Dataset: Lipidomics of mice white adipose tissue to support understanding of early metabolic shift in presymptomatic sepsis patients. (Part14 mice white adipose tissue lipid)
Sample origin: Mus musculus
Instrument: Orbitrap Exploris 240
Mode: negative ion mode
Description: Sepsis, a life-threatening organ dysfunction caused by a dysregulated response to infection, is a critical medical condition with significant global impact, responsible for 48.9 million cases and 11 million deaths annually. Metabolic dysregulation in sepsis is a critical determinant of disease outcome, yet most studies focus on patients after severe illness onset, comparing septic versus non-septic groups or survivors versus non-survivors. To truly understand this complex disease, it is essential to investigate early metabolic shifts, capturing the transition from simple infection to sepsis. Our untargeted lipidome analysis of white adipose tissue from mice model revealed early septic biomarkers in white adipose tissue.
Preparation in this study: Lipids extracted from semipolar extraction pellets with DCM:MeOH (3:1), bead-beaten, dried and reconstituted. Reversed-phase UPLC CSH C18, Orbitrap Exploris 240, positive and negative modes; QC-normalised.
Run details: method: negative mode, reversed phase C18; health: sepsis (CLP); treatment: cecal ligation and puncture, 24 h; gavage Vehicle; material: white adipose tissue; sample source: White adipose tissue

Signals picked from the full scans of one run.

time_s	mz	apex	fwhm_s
133	801.400	2.4e5	6
133	649.108	1.5e5	5
133	447.244	1.5e5	6
134	466.160	3.2e5	8
134	452.139	3.3e5	5
134	477.141	1.6e5	5
134	203.074	1.4e5	7
135	303.233	7.5e5	4
135	494.105	5.3e5	5
135	458.128	4.7e5	5
135	300.026	2.7e5	3
135	382.145	2.4e5	5
135	465.207	2.4e5	3
135	415.192	2.0e5	5
135	466.071	1.9e5	5
135	474.103	1.8e5	4
135	494.160	1.5e5	3
135	301.023	1.5e5	3
135	424.087	1.4e5	5
135	561.054	1.4e5	3
136	557.059	9.1e5	3
136	635.075	7.0e5	4
136	666.005	3.2e5	4
136	584.078	3.1e5	3
136	717.104	2.4e5	4
136	225.897	2.1e5	8
136	464.074	1.9e5	3
136	517.240	1.5e5	5
136	489.246	1.4e5	4
136	655.976	4.1e5	4
136	414.059	3.8e5	5
136	638.049	1.7e5	3
136	474.070	1.3e5	3
137	785.092	4.4e5	3
137	707.076	2.7e5	3
137	637.049	2.5e5	4
137	734.095	2.2e5	3
137	680.057	1.4e5	7
138	651.105	6.1e5	6
138	805.993	3.7e5	4
